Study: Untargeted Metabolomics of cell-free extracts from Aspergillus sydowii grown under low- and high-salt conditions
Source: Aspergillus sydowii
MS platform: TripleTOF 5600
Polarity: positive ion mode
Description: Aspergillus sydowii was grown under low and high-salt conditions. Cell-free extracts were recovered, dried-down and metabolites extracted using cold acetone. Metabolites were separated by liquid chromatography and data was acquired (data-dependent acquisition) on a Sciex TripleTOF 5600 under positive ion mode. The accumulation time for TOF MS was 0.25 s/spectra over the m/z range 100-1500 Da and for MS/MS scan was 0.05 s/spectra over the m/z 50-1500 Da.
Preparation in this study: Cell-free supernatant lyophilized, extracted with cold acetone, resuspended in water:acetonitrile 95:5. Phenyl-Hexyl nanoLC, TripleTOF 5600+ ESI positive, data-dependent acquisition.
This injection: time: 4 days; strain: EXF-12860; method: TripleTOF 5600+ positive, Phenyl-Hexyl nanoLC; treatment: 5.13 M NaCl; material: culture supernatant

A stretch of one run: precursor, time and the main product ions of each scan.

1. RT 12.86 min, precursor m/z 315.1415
133.065 [100] 281.048 [18] 297.133 [16] 223.063 [16]
315.146 [16] 297.118 [12] 129.053 [9] 207.033 [8]
147.063 [8] 105.069 [7]

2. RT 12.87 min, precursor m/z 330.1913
144.080 [100] 313.154 [53] 256.014 [37] 270.030 [32]
312.139 [23] 212.958 [21] 171.089 [21] 285.135 [18]
284.042 [18] 243.013 [15]

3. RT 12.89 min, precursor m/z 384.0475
297.116 [100] 338.058 [82] 169.970 [60] 264.014 [45]
233.993 [38] 263.995 [37] 159.945 [33] 199.975 [29]
213.161 [29] 335.163 [25]

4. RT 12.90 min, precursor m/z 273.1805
132.100 [100] 114.090 [61] 142.085 [54] 128.111 [21]
86.096 [16] 255.063 [15] 156.100 [12] 255.101 [11]
72.081 [8] 255.084 [7]

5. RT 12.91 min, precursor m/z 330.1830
144.080 [100] 313.161 [80] 171.094 [43] 301.160 [34]
206.110 [29] 284.133 [20] 312.110 [18] 170.054 [17]
285.140 [14] 202.114 [13]

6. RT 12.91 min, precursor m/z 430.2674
413.241 [100] 87.044 [58] 133.085 [38] 177.111 [24]
430.270 [23] 412.189 [17] 342.020 [16] 342.007 [15]
263.990 [13] 327.210 [13]

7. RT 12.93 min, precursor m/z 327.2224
281.057 [100] 133.086 [57] 89.060 [52] 281.132 [48]
309.123 [39] 276.108 [39] 247.088 [35] 309.189 [35]
177.110 [35] 267.102 [32]

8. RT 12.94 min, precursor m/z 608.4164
591.359 [100] 133.086 [67] 177.111 [44] 89.060 [33]
221.140 [11] 547.336 [8] 175.097 [7] 265.167 [7]
309.193 [6] 353.222 [5]

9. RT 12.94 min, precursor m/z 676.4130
676.412 [100] 631.366 [86] 133.084 [72] 437.235 [39]
155.068 [37] 177.111 [34] 305.157 [29] 287.145 [25]
631.339 [21] 631.392 [18]

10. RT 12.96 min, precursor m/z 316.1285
286.052 [100] 146.057 [25] 198.034 [24] 316.129 [24]
154.073 [21] 242.023 [21] 298.121 [20] 224.012 [19]
133.088 [12] 89.062 [11]

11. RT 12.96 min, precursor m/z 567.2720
284.143 [100] 377.194 [24] 130.065 [18] 567.269 [15]
283.233 [8] 376.191 [7] 173.082 [5]

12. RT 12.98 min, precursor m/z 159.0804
159.083 [100] 75.027 [11] 128.952 [9] 98.960 [8]
141.090 [6] 101.096 [4] 140.956 [2] 57.071 [2]
144.064 [2] 143.053 [2]

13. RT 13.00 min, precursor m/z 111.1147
111.119 [100] 69.071 [82] 93.069 [14] 55.060 [4]

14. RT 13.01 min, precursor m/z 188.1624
188.166 [100] 86.097 [33] 153.128 [11] 142.957 [8]
135.119 [7] 146.058 [6] 129.942 [5] 172.971 [4]
171.133 [4] 170.156 [4]

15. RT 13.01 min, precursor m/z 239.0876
239.088 [100] 221.073 [11] 221.114 [8] 193.002 [4]
193.929 [3] 151.037 [3] 138.986 [3] 221.088 [2]
105.033 [2] 197.080 [2]

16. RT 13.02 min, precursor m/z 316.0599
286.059 [100] 298.122 [82] 286.042 [58] 242.022 [49]
198.024 [43] 129.966 [40] 176.097 [37] 195.082 [34]
226.024 [21] 298.157 [19]

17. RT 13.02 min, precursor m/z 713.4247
713.427 [100] 216.124 [32] 298.201 [21] 499.299 [20]
285.180 [3] 159.065 [2] 166.156 [1] 324.216 [1]

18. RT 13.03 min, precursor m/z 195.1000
177.169 [100] 167.108 [97] 149.096 [36] 177.041 [26]
124.030 [22] 177.059 [19] 177.092 [19] 149.026 [18]
149.040 [18] 121.105 [16]

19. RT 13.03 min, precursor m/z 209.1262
209.128 [100] 191.117 [20] 163.123 [15] 139.040 [12]
181.129 [12] 191.067 [9] 163.037 [6] 153.091 [6]
151.038 [6] 121.029 [6]

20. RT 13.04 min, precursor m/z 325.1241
195.062 [100] 307.117 [67] 147.056 [12] 267.105 [12]
267.123 [7] 325.120 [6] 178.032 [6]

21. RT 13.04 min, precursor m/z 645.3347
645.330 [100] 133.086 [79] 177.114 [71] 155.067 [62]
103.038 [49] 89.060 [49] 347.121 [32] 131.070 [32]
331.173 [32] 191.090 [32]

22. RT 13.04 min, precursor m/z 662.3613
645.326 [100] 645.353 [79] 133.086 [49] 155.072 [36]
177.111 [32] 662.358 [32] 349.196 [31] 103.039 [30]
217.109 [27] 407.193 [26]

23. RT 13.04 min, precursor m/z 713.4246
713.425 [100] 499.301 [37] 216.123 [30] 298.202 [25]
581.398 [3] 525.316 [3] 538.340 [2] 242.141 [2]
285.190 [2]

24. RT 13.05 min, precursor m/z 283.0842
267.009 [100] 163.053 [38] 265.097 [32] 223.152 [30]
216.092 [29] 265.184 [24] 265.071 [24] 247.204 [23]
121.070 [22] 177.050 [20]

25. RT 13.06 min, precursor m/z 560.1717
451.109 [100] 299.051 [83] 542.167 [43] 300.060 [21]
341.046 [19] 410.103 [16] 298.042 [15] 410.122 [14]
314.034 [12] 229.053 [12]

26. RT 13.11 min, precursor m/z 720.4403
720.444 [100] 675.383 [56] 133.086 [29] 177.111 [14]
155.070 [13] 89.060 [10] 305.158 [8] 287.149 [7]
674.352 [7] 261.138 [6]

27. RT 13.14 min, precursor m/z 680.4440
680.446 [100] 635.383 [47] 133.086 [42] 177.112 [29]
89.060 [20] 221.140 [8] 623.297 [5] 309.193 [5]
265.167 [4] 591.360 [4]

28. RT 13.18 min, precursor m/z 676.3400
659.332 [100] 103.040 [73] 407.193 [52] 363.165 [48]
191.092 [41] 235.116 [41] 155.071 [39] 451.219 [36]
133.086 [34] 287.156 [32]

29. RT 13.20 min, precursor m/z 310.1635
247.117 [100] 222.152 [84] 176.059 [69] 175.095 [62]
175.061 [60] 103.041 [52] 274.095 [49] 292.153 [37]
133.085 [34] 89.065 [33]

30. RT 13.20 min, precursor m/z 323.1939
323.192 [100] 315.198 [49] 216.121 [37] 175.117 [32]
149.096 [25] 277.134 [22] 159.063 [22] 168.147 [20]
165.091 [20] 158.121 [20]

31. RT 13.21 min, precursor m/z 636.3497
103.038 [100] 147.061 [98] 191.091 [94] 235.114 [53]
619.306 [50] 207.122 [40] 89.061 [38] 235.135 [33]
131.064 [30] 573.329 [28]

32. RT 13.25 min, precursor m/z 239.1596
239.161 [100] 221.088 [21] 221.129 [14] 203.177 [5]
127.038 [5] 151.116 [3] 181.083 [3] 211.110 [3]
179.121 [3] 197.094 [2]

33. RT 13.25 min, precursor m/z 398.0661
266.111 [100] 169.968 [36] 274.032 [36] 248.014 [27]
217.991 [25] 187.976 [21] 199.978 [21] 263.996 [17]
182.056 [17] 159.946 [14]

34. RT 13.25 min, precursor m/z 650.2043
304.027 [100] 352.059 [98] 322.048 [80] 438.097 [78]
248.013 [73] 278.010 [69] 274.027 [56] 292.030 [43]
516.117 [30] 412.069 [23]

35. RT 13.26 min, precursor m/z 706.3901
689.355 [100] 133.086 [60] 689.386 [39] 199.099 [33]
235.122 [31] 363.171 [30] 89.059 [30] 393.212 [29]
103.043 [28] 147.066 [27]

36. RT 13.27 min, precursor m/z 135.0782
135.080 [100] 89.060 [79] 107.084 [29] 61.030 [26]

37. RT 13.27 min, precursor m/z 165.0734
147.063 [100] 129.054 [95] 69.035 [33] 103.039 [21]
111.042 [20] 137.059 [18] 137.087 [17] 87.047 [17]
83.050 [17] 85.029 [16]

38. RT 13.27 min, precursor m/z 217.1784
199.133 [100] 111.117 [37] 129.125 [20] 125.095 [18]
199.167 [18] 153.091 [17] 69.070 [10] 171.134 [9]
173.084 [8] 155.067 [7]

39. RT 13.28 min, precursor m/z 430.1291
216.124 [100] 412.121 [27] 123.117 [6] 159.065 [5]
242.140 [4]

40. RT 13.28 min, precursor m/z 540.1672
406.093 [100] 302.047 [67] 260.038 [45] 298.051 [11]
243.031 [9] 388.083 [9] 242.027 [9] 328.063 [9]
303.060 [8] 284.034 [8]

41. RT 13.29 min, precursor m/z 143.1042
143.106 [100] 125.097 [51] 97.099 [30] 55.056 [11]
83.086 [11] 75.029 [5] 128.058 [5] 107.084 [4]
69.075 [3] 57.071 [2]

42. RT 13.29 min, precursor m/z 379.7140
362.038 [100] 347.166 [98] 362.063 [95] 375.191 [81]
133.086 [78] 331.169 [77] 261.144 [76] 371.209 [61]
305.160 [55] 274.138 [52]

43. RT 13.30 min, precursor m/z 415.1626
415.166 [100] 227.059 [70] 245.070 [12] 209.052 [7]

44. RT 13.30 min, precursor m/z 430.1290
216.124 [100] 412.122 [53] 430.132 [16] 123.117 [5]
370.111 [5] 159.066 [5]

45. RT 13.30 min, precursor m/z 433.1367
433.138 [100] 415.129 [82] 245.034 [56] 156.979 [11]
245.142 [9] 227.026 [8] 217.052 [6] 244.038 [6]
430.268 [5] 216.122 [5]

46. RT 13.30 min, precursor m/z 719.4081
719.399 [100] 133.087 [61] 89.060 [49] 177.115 [37]
155.072 [22] 283.183 [16] 99.043 [14] 173.085 [13]
261.126 [11] 375.182 [11]

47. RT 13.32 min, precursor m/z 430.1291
412.122 [100] 216.124 [88] 430.133 [37] 370.109 [10]
242.027 [5] 384.126 [5] 366.116 [5] 123.117 [5]
394.110 [5] 159.065 [4]

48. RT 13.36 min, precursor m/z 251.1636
139.038 [100] 233.139 [89] 149.023 [38] 169.124 [37]
121.030 [25] 233.081 [25] 177.054 [20] 209.085 [20]
175.110 [11] 141.090 [11]

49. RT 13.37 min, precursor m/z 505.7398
380.118 [100] 248.029 [87] 292.061 [82] 336.076 [60]
505.738 [56] 336.103 [48] 204.009 [43] 293.068 [43]
280.015 [37] 360.073 [36]

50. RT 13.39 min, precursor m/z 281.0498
281.053 [100] 223.076 [5] 265.015 [5] 263.048 [5]
151.027 [4] 263.061 [4] 127.046 [3] 235.061 [2]
150.104 [2] 135.079 [2]

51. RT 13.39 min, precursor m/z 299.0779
135.080 [100] 283.050 [63] 129.055 [43] 165.076 [39]
147.065 [35] 69.035 [18] 107.086 [11] 111.046 [9]
281.052 [7] 83.050 [5]

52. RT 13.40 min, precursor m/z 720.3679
103.038 [100] 155.070 [43] 657.331 [39] 305.172 [38]
177.108 [36] 703.315 [36] 335.167 [35] 191.095 [34]
199.089 [32] 363.175 [32]

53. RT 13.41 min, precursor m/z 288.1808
288.181 [100] 156.139 [47] 123.118 [27] 100.075 [20]
247.025 [11] 229.018 [6] 74.062 [6] 270.118 [5]
133.050 [5] 247.055 [5]

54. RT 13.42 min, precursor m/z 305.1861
192.101 [100] 305.188 [56] 146.096 [10] 189.127 [4]

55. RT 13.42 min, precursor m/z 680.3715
680.369 [100] 103.039 [77] 235.119 [68] 663.373 [58]
147.065 [52] 191.095 [47] 207.120 [34] 131.067 [33]
133.082 [30] 163.101 [27]

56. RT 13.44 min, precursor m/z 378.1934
166.090 [100] 332.144 [94] 219.114 [90] 193.138 [90]
185.127 [80] 213.122 [76] 252.166 [70] 133.081 [70]
281.141 [65] 128.107 [65]

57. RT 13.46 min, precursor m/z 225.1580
225.159 [100] 209.032 [15] 207.149 [10] 183.119 [5]
165.137 [3] 197.174 [2] 179.113 [2] 197.163 [2]
149.094 [2] 179.068 [2]

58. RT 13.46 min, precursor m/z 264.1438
264.141 [100] 205.992 [91] 139.038 [69] 188.017 [57]
99.046 [48] 158.973 [47] 139.109 [46] 246.113 [46]
140.041 [45] 197.030 [43]

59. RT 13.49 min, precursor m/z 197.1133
197.114 [100] 179.065 [12] 155.968 [10] 179.105 [8]
119.049 [6] 174.971 [5] 151.030 [4] 123.004 [3]
123.014 [3] 179.122 [2]

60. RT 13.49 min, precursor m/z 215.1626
127.110 [100] 215.165 [53] 109.102 [31] 197.129 [15]
139.106 [8] 197.109 [8] 157.112 [8] 157.152 [7]
98.975 [5]

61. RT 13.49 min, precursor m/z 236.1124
159.065 [100] 180.076 [9] 218.028 [7] 177.985 [4]

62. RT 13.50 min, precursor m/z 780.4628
133.087 [100] 763.459 [80] 763.411 [77] 719.405 [34]
89.059 [32] 177.111 [31] 155.073 [26] 265.165 [26]
587.318 [25] 437.238 [21]

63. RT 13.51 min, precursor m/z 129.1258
129.126 [100] 111.116 [31] 69.070 [24] 83.086 [13]
85.099 [12] 71.086 [10] 73.066 [9] 96.959 [9]
55.934 [6] 57.070 [2]

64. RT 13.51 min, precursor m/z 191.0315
173.021 [100] 191.034 [21] 173.096 [21] 133.065 [16]

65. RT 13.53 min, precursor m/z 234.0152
188.984 [100] 158.972 [38] 188.012 [30] 146.975 [14]
192.955 [14] 158.003 [12] 216.152 [11] 199.166 [10]
131.951 [9] 217.198 [9]

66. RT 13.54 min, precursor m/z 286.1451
286.149 [100] 130.064 [22] 131.067 [18] 132.073 [5]
268.098 [3] 268.123 [3] 130.073 [3] 171.062 [3]
127.084 [2] 170.066 [2]

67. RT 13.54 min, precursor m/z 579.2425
579.240 [100] 425.164 [93] 427.184 [49] 298.123 [46]
273.102 [41] 482.196 [31] 482.175 [27] 437.167 [24]
282.131 [19] 284.144 [10]

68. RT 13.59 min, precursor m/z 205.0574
205.059 [100] 149.022 [74] 187.083 [16] 158.973 [13]
159.134 [12] 159.040 [10] 109.104 [8] 163.024 [8]
177.171 [7] 85.101 [6]

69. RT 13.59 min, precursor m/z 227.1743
227.176 [100] 86.061 [13] 182.155 [13] 114.090 [8]
153.128 [7] 181.118 [7] 149.131 [7] 209.148 [7]
191.107 [5] 86.097 [4]

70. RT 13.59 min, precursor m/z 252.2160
252.216 [100] 139.037 [25] 215.057 [21] 207.156 [20]
207.172 [19] 234.122 [14] 234.162 [13] 140.046 [8]
188.976 [6] 151.097 [6]

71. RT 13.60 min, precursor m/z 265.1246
247.119 [100] 217.139 [77] 247.102 [76] 219.153 [76]
205.073 [67] 248.149 [50] 223.075 [45] 163.045 [44]
247.182 [39] 247.054 [38]

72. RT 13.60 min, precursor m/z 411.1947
411.199 [100] 229.145 [55] 393.223 [6] 383.218 [6]
393.149 [5] 365.221 [4] 173.098 [3] 375.067 [3]
138.089 [3] 309.122 [3]

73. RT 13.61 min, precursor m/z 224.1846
207.159 [100] 151.097 [22] 208.034 [18] 133.088 [10]
89.060 [8] 145.121 [8] 182.966 [5]

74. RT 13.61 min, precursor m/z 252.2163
207.166 [100] 234.152 [71] 150.100 [35] 139.038 [27]
219.144 [26] 120.082 [25] 178.131 [23] 150.111 [21]
247.134 [18] 140.051 [7]

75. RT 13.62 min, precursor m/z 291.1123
245.108 [100] 291.117 [99] 273.170 [35] 201.077 [26]
263.124 [19] 273.070 [18] 273.198 [17] 273.260 [17]
123.048 [13] 273.107 [11]

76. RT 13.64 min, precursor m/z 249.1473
249.147 [100] 207.083 [53] 221.154 [16] 231.123 [14]
157.100 [12] 75.027 [9] 176.135 [8] 121.084 [8]
247.139 [6] 120.079 [6]

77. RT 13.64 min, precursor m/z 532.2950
286.164 [100] 133.089 [52] 89.061 [51] 130.066 [36]
286.057 [32] 247.153 [22] 177.111 [19] 134.088 [12]
239.162 [11] 199.092 [10]

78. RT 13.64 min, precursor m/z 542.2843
542.278 [100] 520.265 [4] 481.266 [2] 217.103 [2]
393.217 [2] 433.188 [2] 437.249 [2] 133.086 [2]
349.189 [1] 371.163 [1]

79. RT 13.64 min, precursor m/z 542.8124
261.138 [100] 542.810 [98] 481.280 [75] 305.176 [63]
133.088 [53] 477.248 [53] 349.204 [53] 437.231 [50]
89.060 [42] 349.177 [41]

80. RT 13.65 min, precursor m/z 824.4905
807.482 [100] 133.086 [90] 89.060 [54] 177.113 [39]
155.070 [30] 287.146 [30] 419.239 [26] 221.141 [20]
807.425 [20] 261.128 [16]

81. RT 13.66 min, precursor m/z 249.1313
207.083 [100] 231.122 [33] 157.101 [32] 176.126 [13]
75.027 [13] 221.164 [11] 161.096 [10] 129.071 [7]
221.146 [6] 207.105 [5]

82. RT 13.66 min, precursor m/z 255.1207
255.120 [100] 237.144 [11] 237.113 [10] 209.128 [7]
237.098 [6] 227.179 [6] 179.112 [2]

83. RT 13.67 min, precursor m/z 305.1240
259.118 [100] 247.145 [78] 305.126 [61] 188.046 [18]
241.110 [8] 174.124 [7] 287.145 [5] 219.146 [5]
160.051 [5] 120.079 [5]

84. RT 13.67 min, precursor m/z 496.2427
261.160 [100] 142.086 [41] 392.204 [19] 233.168 [12]
349.167 [11] 114.091 [11] 216.138 [7] 273.166 [7]
215.104 [6] 432.242 [5]

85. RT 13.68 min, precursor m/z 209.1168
139.039 [100] 163.031 [58] 191.144 [49] 167.072 [43]
121.028 [42] 163.074 [40] 153.091 [37] 123.008 [26]
163.147 [26] 191.086 [25]

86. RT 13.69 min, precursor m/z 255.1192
255.122 [100] 219.145 [6] 237.101 [6] 237.166 [5]
173.139 [4] 237.149 [4] 181.129 [4] 167.106 [3]
237.197 [3] 219.212 [3]

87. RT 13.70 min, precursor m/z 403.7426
89.060 [100] 144.074 [79] 166.088 [79] 133.090 [59]
239.150 [48] 368.029 [48] 221.137 [28] 198.032 [26]
188.104 [26] 386.113 [25]

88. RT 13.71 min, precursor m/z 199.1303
111.117 [100] 69.071 [22] 181.123 [12] 163.112 [12]
153.129 [7] 71.049 [6] 121.103 [4]

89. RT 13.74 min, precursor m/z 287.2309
184.169 [100] 128.107 [36] 132.102 [26] 156.104 [22]
86.098 [12] 287.230 [11] 111.115 [9] 269.135 [5]
269.045 [5] 241.155 [4]

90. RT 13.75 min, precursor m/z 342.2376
172.134 [100] 306.284 [72] 245.095 [40] 199.088 [19]
324.198 [16] 229.158 [16] 301.039 [12] 301.076 [10]
225.094 [10] 324.288 [9]

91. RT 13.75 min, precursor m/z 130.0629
130.065 [100] 89.060 [24] 61.030 [10] 112.122 [4]
69.077 [2]

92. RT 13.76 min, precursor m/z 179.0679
179.070 [100] 161.061 [26] 147.043 [25] 133.063 [12]
161.094 [10] 151.072 [6] 121.026 [5] 91.065 [4]
89.063 [3] 137.096 [2]

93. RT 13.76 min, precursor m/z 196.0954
136.075 [100] 196.097 [50] 150.092 [40] 168.100 [25]
154.964 [9] 154.089 [4]

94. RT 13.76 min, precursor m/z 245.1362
227.130 [100] 143.120 [12] 209.128 [12] 209.120 [12]
181.125 [11] 185.096 [11] 204.006 [9] 199.071 [7]
209.107 [7] 158.972 [7]

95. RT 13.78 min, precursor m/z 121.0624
121.066 [100] 93.072 [4] 57.073 [4] 77.037 [4]
59.046 [4] 91.050 [3] 61.030 [3] 75.050 [1]

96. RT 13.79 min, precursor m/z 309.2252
117.091 [100] 59.051 [100] 175.131 [63] 291.195 [46]
221.152 [40] 233.167 [34] 165.091 [25] 221.087 [22]
273.195 [20] 291.210 [17]

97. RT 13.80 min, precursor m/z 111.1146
111.117 [100] 69.071 [69]

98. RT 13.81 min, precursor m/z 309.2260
117.091 [100] 59.051 [92] 175.131 [75] 291.197 [66]
193.146 [59] 233.172 [36] 221.148 [35] 221.161 [34]
273.201 [31] 291.210 [23]

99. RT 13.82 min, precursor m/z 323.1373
130.065 [100] 148.039 [51] 147.066 [36] 305.176 [34]
259.097 [15] 160.075 [15] 146.059 [12] 177.077 [11]
295.109 [10] 287.055 [10]

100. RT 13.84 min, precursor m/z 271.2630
253.098 [100] 229.218 [43] 253.147 [24] 140.070 [20]
225.119 [12] 217.121 [12] 213.099 [11] 235.086 [8]
225.089 [8] 202.107 [8]
